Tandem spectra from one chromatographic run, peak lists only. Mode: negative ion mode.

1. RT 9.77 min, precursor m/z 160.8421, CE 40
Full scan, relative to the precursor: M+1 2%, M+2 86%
strong (>30%): 160.8423
medium (5-30%): 59.0131 66.0091 73.0290 89.0556 102.9888 104.9865 132.9807

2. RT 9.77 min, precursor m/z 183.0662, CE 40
strong (>30%): 68.9952 112.9855 168.0430
medium (5-30%): 94.9172 140.0482 183.0673

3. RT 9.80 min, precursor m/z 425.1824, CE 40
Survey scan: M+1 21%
strong (>30%): 59.0130 63.9177 85.0290 156.9558 293.0074

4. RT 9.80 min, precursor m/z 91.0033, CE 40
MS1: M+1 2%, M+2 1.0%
strong (>30%): 54.5655 62.8219 65.0139 73.6848 82.3596 85.4676

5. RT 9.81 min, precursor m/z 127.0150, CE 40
strong (>30%): 82.9458 115.9616 127.0150

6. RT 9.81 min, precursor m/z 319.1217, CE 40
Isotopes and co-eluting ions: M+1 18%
strong (>30%): 79.9567
medium (5-30%): 64.0941 191.0750 319.1216

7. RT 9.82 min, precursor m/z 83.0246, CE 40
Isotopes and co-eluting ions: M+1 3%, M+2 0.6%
strong (>30%): 83.0247
weak (<5%): 66.9585 68.0009

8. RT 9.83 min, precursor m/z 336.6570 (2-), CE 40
strong (>30%): 55.5330 65.3276 73.5823 75.0083 85.0291 93.9400 103.0281 139.3649 154.7052 163.5438 223.5529 388.3214 498.2899 589.1087

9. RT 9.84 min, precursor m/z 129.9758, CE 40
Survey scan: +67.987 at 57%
strong (>30%): 61.9877
weak (<5%): 65.0138

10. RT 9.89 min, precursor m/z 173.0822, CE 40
strong (>30%): 118.9664 146.9610
weak (<5%): 90.9710

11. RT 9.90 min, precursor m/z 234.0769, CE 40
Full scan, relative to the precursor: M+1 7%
strong (>30%): 52.6487 65.4113 94.0441 122.7967 138.9295 145.7007 154.4697 214.6921

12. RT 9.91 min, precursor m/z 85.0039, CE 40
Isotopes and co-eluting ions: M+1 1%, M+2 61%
strong (>30%): 85.0039
medium (5-30%): 57.9927
weak (<5%): 51.9726

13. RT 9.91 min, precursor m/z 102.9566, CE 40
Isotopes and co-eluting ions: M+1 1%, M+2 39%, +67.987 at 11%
strong (>30%): 59.0134
medium (5-30%): 74.9612 75.0027 82.9917

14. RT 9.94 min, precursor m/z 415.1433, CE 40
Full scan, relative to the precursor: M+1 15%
strong (>30%): 79.9568 185.0724 415.1429
medium (5-30%): 80.9648 150.0684 157.0770

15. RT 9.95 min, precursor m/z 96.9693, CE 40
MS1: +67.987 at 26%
strong (>30%): 78.9585
medium (5-30%): 96.9691

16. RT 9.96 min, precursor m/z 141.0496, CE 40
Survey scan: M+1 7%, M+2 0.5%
strong (>30%): 97.0596
medium (5-30%): 141.0497

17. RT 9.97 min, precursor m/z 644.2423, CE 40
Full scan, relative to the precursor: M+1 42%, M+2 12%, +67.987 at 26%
strong (>30%): 534.2213 552.2342 598.2402
medium (5-30%): 92.0807 106.9806 124.0077 175.0670 272.0405 436.1483 457.5216 514.2889 516.2092 532.2043 605.4222

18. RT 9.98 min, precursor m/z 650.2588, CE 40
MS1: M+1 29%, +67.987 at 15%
strong (>30%): 514.2839
medium (5-30%): 79.9571 185.0725

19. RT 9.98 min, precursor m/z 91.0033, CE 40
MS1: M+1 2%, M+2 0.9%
strong (>30%): 53.5507 54.7327 59.1827 65.0139 79.3911 84.6695

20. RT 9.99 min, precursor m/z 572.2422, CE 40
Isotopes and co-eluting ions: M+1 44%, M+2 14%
strong (>30%): 514.2837
medium (5-30%): 79.9570 106.9809 124.0077 572.2427
weak (<5%): 66.9144 524.2212

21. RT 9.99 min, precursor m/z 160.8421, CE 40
strong (>30%): 160.8423
weak (<5%): 59.0130 71.0135 73.0287 104.9863

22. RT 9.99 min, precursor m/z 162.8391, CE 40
strong (>30%): 119.0503 162.8391

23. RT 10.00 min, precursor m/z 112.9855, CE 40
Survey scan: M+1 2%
strong (>30%): 68.9952

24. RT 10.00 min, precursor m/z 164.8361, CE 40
strong (>30%): 164.8360
medium (5-30%): 136.9324

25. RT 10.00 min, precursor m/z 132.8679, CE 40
strong (>30%): 132.8679
weak (<5%): 58.3485 76.9459 87.2247

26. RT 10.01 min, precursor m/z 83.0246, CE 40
strong (>30%): 83.0247
weak (<5%): 68.0010

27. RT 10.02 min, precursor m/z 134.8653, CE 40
strong (>30%): 134.8656
weak (<5%): 65.0140 80.8876

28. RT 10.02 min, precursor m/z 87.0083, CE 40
strong (>30%): 87.0083
medium (5-30%): 61.3721 72.0380

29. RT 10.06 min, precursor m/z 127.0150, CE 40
strong (>30%): 82.9457 127.0148

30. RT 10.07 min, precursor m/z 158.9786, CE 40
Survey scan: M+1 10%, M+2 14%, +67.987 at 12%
strong (>30%): 102.9884 130.9836
weak (<5%): 133.0220

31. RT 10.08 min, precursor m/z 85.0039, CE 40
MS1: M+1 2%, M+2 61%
strong (>30%): 85.0039
medium (5-30%): 57.9927

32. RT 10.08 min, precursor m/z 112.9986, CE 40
strong (>30%): 68.9952

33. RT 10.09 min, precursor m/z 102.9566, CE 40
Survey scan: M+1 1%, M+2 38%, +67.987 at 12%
strong (>30%): 59.0132 74.9615
medium (5-30%): 56.0183 70.8913 96.1041

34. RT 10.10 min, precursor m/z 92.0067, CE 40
strong (>30%): 65.0139

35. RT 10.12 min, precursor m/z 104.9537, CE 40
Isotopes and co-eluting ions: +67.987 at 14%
strong (>30%): 78.6894 84.7209

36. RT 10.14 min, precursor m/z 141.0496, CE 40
strong (>30%): 97.0596 141.0498

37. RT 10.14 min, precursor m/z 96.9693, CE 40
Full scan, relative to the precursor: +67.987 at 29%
strong (>30%): 78.9585
medium (5-30%): 96.9691

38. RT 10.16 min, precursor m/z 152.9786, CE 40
strong (>30%): 64.9984 108.9888 109.0294
medium (5-30%): 135.0087

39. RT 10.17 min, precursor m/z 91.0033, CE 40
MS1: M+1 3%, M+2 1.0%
strong (>30%): 65.0141 65.9495

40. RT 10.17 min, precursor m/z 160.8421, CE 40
strong (>30%): 160.8425
medium (5-30%): 59.0132 73.0289 85.0294 88.8964 104.9861 132.9806 158.9724

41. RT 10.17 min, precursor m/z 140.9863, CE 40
strong (>30%): 97.0596

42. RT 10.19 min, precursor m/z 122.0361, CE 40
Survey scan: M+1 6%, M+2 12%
strong (>30%): 61.9878
medium (5-30%): 82.0169 122.0352

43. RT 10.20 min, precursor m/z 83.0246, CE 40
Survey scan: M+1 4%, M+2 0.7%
strong (>30%): 83.0247
weak (<5%): 56.0011 68.0010

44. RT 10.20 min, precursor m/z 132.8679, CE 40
strong (>30%): 132.8679
weak (<5%): 55.0581 65.0139 82.8666 90.0612 96.9695 108.9032

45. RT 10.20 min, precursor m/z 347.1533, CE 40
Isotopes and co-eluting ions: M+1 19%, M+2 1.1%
strong (>30%): 63.9619 79.9569
medium (5-30%): 191.0750 347.1537

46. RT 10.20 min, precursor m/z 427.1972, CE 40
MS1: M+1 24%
strong (>30%): 54.2632 61.9879 65.7117 67.9134 73.3529 81.5269 85.0288 102.1856 124.6593 149.3526 197.4585

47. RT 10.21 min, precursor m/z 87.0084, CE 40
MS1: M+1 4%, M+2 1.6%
strong (>30%): 87.0083
medium (5-30%): 50.3432 50.8865 51.2257 71.4059 78.0160

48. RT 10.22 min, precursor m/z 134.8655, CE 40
strong (>30%): 134.8656
weak (<5%): 65.0141 68.8990

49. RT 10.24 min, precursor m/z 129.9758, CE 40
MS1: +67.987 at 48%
strong (>30%): 61.9877
medium (5-30%): 65.0141

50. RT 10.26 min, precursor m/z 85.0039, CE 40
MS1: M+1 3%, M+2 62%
strong (>30%): 85.0039
weak (<5%): 57.9927

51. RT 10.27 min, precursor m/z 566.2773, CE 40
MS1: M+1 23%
strong (>30%): 498.2868
medium (5-30%): 100.9554 125.8598 179.0917 219.0542 227.1535 402.8850

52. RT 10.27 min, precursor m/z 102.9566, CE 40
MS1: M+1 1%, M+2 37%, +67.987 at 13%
strong (>30%): 59.0133 74.9614
medium (5-30%): 54.1209 57.2859 60.5078 72.2907

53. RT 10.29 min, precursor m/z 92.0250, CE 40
strong (>30%): 65.0139 92.0250

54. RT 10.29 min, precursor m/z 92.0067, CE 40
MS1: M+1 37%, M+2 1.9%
strong (>30%): 65.0139

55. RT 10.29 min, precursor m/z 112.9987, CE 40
strong (>30%): 68.9952

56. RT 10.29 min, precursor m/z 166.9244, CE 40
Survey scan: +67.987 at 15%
strong (>30%): 110.9345 138.9297
medium (5-30%): 55.3800 55.4110 64.0952 69.1728 91.8006 140.2342 140.6495 146.6924 149.7441

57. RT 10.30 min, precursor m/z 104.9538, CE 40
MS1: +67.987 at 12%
strong (>30%): 55.4721 64.6151 70.4407 74.7058 76.9584 85.9747

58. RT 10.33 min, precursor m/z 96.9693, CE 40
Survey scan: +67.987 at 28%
strong (>30%): 78.9585
medium (5-30%): 96.9691

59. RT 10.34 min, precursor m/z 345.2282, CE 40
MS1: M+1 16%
strong (>30%): 345.2268
medium (5-30%): 50.7580 53.0899 91.0602 113.9672 133.3618

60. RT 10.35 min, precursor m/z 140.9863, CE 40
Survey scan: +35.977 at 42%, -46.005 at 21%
strong (>30%): 97.0595
medium (5-30%): 82.9616 83.0249 137.1233

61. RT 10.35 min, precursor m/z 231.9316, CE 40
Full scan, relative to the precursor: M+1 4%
strong (>30%): 63.8966 81.3277 129.4509 136.9323 155.0841

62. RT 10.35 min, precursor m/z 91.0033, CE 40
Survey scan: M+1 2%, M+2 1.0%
strong (>30%): 65.0140
medium (5-30%): 53.6381 65.2525 77.4170 81.9064 88.7055

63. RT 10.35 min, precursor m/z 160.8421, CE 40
strong (>30%): 160.8421
medium (5-30%): 59.0131 73.0290 104.9862

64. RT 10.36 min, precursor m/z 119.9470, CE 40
strong (>30%): 61.9877
weak (<5%): 92.0253

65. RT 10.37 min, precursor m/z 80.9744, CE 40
strong (>30%): 62.9884 66.8270 69.0502 77.1466

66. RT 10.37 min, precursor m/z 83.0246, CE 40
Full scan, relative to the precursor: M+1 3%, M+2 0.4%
strong (>30%): 83.0247
weak (<5%): 66.9588 68.0011

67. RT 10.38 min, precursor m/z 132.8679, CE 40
strong (>30%): 132.8681
medium (5-30%): 96.9691
weak (<5%): 65.0138 67.0298 91.0301

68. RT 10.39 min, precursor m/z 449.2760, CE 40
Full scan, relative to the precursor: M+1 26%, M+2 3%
strong (>30%): 74.0243
weak (<5%): 92.0804

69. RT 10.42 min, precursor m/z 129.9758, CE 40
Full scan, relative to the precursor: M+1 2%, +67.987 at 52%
strong (>30%): 61.9877

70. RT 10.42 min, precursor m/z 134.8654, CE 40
strong (>30%): 134.8656
weak (<5%): 65.0141 66.0211 92.0254 108.9541

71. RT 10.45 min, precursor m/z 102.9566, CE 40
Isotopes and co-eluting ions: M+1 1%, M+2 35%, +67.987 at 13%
strong (>30%): 59.0131 74.9615
medium (5-30%): 57.0338 61.9879 89.9260 102.9568

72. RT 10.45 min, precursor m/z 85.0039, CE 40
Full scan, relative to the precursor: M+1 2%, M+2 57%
strong (>30%): 85.0039
medium (5-30%): 57.9927

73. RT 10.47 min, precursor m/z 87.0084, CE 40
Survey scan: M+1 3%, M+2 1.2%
strong (>30%): 87.0084
medium (5-30%): 52.2854 53.8992

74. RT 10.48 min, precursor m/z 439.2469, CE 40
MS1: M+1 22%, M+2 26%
strong (>30%): 50.9838 63.0117 199.2413 330.0784 359.9380

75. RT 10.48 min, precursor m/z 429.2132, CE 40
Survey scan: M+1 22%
strong (>30%): 75.0080 85.0291 113.0243 429.2096
medium (5-30%): 58.0713 66.9819 162.8693 338.1604 405.4100

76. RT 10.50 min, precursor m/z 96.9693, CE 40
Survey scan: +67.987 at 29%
strong (>30%): 78.9585
medium (5-30%): 96.9694

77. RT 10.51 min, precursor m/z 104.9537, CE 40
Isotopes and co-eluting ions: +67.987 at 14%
strong (>30%): 65.0139 76.9581 81.0643 88.9140

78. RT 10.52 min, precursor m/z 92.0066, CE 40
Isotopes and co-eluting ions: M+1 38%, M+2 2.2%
strong (>30%): 65.0139

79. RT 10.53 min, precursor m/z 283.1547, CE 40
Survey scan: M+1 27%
strong (>30%): 70.3313 201.8701 269.5180

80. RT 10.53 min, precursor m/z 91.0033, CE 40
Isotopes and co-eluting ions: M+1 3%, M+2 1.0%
strong (>30%): 65.0139 73.0930 74.6412

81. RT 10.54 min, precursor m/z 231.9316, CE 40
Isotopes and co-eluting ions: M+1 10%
strong (>30%): 50.0141 51.1279 53.1120 61.3270 66.7265 109.1257 113.6986 136.9324 140.7736 217.4211

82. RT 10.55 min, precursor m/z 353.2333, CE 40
strong (>30%): 62.4027 64.9968 69.8730 72.8492 80.1977 81.0532 273.4505

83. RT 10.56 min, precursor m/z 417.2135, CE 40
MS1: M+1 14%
strong (>30%): 61.8939 62.7495 85.0292 125.0975 146.7617 146.7762 291.3926 296.6081

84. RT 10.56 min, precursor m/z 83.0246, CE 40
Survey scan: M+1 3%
strong (>30%): 83.0247
weak (<5%): 66.9586 68.0011

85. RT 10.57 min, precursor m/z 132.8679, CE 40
strong (>30%): 132.8680
medium (5-30%): 96.9695
weak (<5%): 65.0142 91.0304 106.0423

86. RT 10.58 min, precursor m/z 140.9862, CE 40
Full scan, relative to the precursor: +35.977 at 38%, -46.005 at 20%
strong (>30%): 97.0598
medium (5-30%): 82.9540 83.0246 124.0426

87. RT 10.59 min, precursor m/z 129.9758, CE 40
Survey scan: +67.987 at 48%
strong (>30%): 61.9878
medium (5-30%): 65.0137

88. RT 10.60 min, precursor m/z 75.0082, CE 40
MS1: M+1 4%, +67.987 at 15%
strong (>30%): 75.0082
medium (5-30%): 72.9926
weak (<5%): 61.1685 64.9109

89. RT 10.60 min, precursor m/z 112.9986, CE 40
strong (>30%): 68.9952

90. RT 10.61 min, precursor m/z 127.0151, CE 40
strong (>30%): 67.9035 82.9892 127.0155

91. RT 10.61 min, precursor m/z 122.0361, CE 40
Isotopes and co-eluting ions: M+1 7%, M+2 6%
strong (>30%): 61.9878
medium (5-30%): 63.0558 67.0298 92.0813 111.9554

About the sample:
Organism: Canis lupus familiaris
Instrument: Thermo Q Exactive Orbitrap
Preparation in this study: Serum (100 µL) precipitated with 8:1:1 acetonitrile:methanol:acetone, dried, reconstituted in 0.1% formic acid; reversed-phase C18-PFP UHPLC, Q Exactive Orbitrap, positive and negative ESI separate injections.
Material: serum
Run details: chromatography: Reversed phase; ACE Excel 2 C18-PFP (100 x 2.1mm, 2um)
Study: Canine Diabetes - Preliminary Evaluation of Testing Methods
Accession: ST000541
